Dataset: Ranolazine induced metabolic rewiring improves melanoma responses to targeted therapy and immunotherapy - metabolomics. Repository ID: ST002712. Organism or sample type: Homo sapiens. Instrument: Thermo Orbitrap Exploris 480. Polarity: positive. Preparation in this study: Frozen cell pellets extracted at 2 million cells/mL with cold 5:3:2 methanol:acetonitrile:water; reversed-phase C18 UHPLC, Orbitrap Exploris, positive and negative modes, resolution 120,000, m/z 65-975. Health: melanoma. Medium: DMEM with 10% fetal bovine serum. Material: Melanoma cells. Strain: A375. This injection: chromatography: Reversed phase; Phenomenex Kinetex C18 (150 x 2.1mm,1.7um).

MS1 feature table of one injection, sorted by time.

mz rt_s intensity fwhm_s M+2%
238.863 39 8.5e5 2 -
550.608 39 8.0e5 1 -
446.671 39 7.9e5 1 -
448.668 39 7.9e5 1 -
606.570 39 7.7e5 1 -
330.753 39 7.7e5 1 -
318.773 39 7.6e5 1 -
572.637 39 7.4e5 1 -
574.634 39 6.6e5 1 -
260.815 39 6.6e5 1 -
512.682 39 6.5e5 1 -
608.567 39 6.3e5 1 -
390.709 39 6.3e5 1 -
376.780 39 6.2e5 2 -
274.792 39 5.9e5 1 -
472.694 39 5.9e5 1 -
632.593 39 5.9e5 1 -
318.821 39 5.8e5 2 -
342.800 39 5.8e5 2 -
506.626 39 5.8e5 1 -
298.818 39 5.8e5 2 -
434.738 39 5.7e5 2 -
354.780 39 5.7e5 1 -
332.750 39 5.7e5 1 -
356.777 39 5.5e5 2 -
630.596 39 5.2e5 1 -
504.629 39 5.1e5 1 -
169.058 39 4.9e5 1 -
386.715 39 4.9e5 1 -
604.573 39 4.9e5 1 -
328.756 39 4.7e5 1 -
374.783 39 4.4e5 2 -
432.741 39 4.3e5 1 -
530.653 39 4.2e5 1 -
450.665 39 4.2e5 1 -
460.714 39 4.2e5 1 -
690.552 39 4.0e5 1 -
518.673 39 3.9e5 1 -
552.605 39 3.8e5 1 -
284.841 39 3.8e5 2 -
392.706 39 3.7e5 1 -
470.697 39 3.6e5 1 -
532.650 39 3.6e5 1 -
214.836 39 3.6e5 1 -
688.555 39 3.5e5 1 -
474.691 39 3.4e5 1 -
634.590 39 3.3e5 1 -
494.647 39 3.3e5 1 -
576.632 39 3.3e5 1 -
416.733 39 3.1e5 1 -
274.839 39 3.0e5 2 -
480.747 39 3.0e5 2 -
528.656 39 2.9e5 1 -
444.674 39 2.9e5 1 -
590.609 39 2.9e5 1 -
588.611 39 2.8e5 1 -
570.641 39 2.8e5 1 -
692.549 39 2.8e5 1 -
276.836 39 2.6e5 3 -
648.567 39 2.4e5 1 -
482.744 39 2.4e5 5 -
646.570 39 2.2e5 1 -
628.600 39 1.9e5 1 -
402.756 39 1.9e5 2 -
358.774 39 1.8e5 1 -
574.682 39 1.8e5 2 -
650.564 39 1.8e5 1 -
658.617 39 1.8e5 2 -
334.795 39 1.8e5 2 -
596.664 39 1.7e5 2 -
166.934 39 1.7e5 5 -
592.606 39 1.7e5 1 -
600.658 39 1.3e5 2 -
476.688 39 1.3e5 1 -
158.922 40 6.3e5 5 -
316.824 40 5.6e5 2 -
191.040 40 5.1e5 2 -
576.679 40 2.8e5 4 -
326.014 40 2.5e5 2 -
169.986 40 2.4e5 2 -
143.988 40 2.0e5 2 -
221.988 40 2.0e5 1 -
505.797 40 1.9e5 1 -
124.938 40 1.7e5 6 -
262.859 40 1.4e5 4 -
474.739 40 1.2e5 1 -
647.738 40 1.1e5 1 -
563.755 40 1.0e5 1 -
333.965 40 9.8e5 1 -
170.042 40 8.9e5 1 -
164.029 40 8.0e5 2 -
102.055 40 5.6e5 1 -
249.983 40 5.3e5 1 -
391.924 40 4.8e5 1 -
329.924 40 4.8e5 1 -
273.962 40 4.3e5 1 -
331.921 40 3.4e5 1 -
210.134 40 2.9e5 1 -
84.044 40 2.8e5 2 -
449.883 40 2.7e5 1 -
